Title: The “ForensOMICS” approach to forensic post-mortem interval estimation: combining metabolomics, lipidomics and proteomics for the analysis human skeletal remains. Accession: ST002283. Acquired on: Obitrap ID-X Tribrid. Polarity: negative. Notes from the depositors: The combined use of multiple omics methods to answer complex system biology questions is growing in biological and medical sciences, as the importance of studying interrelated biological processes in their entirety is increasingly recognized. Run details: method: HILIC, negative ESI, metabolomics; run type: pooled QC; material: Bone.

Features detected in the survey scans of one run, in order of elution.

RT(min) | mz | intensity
3.48 | 1026.678 | 4.6e4
3.48 | 910.184 | 4.6e4
3.50 | 409.203 | 2.0e5
3.50 | 648.368 | 1.1e5
3.50 | 570.337 | 7.0e4
3.50 | 603.438 | 6.8e4
3.50 | 561.301 | 6.7e4
3.50 | 560.433 | 6.1e4
3.50 | 493.294 | 5.8e4
3.50 | 534.282 | 5.2e4
3.50 | 658.479 | 5.1e4
3.50 | 382.273 | 4.8e4
3.50 | 685.422 | 4.6e4
3.51 | 395.264 | 8.4e4
3.51 | 744.488 | 7.8e4
3.51 | 909.183 | 4.4e4
3.51 | 403.262 | 2.3e5
3.51 | 728.496 | 2.2e5
3.51 | 369.336 | 1.7e5
3.51 | 543.487 | 1.0e5
3.51 | 681.493 | 8.2e4
3.51 | 389.093 | 7.6e4
3.51 | 650.367 | 6.1e4
3.51 | 678.454 | 6.0e4
3.51 | 438.287 | 5.8e4
3.51 | 684.468 | 5.5e4
3.52 | 372.289 | 1.9e5
3.52 | 523.435 | 1.7e5
3.52 | 675.388 | 1.0e5
3.52 | 411.382 | 8.0e4
3.53 | 678.492 | 6.7e4
3.55 | 388.096 | 1.1e5
3.55 | 453.368 | 9.3e4
3.55 | 658.430 | 6.8e4
3.55 | 524.369 | 4.8e4
3.56 | 752.515 | 1.6e5
3.56 | 849.501 | 1.5e5
3.56 | 833.611 | 1.3e5
3.56 | 803.512 | 9.9e4
3.56 | 753.459 | 8.0e4
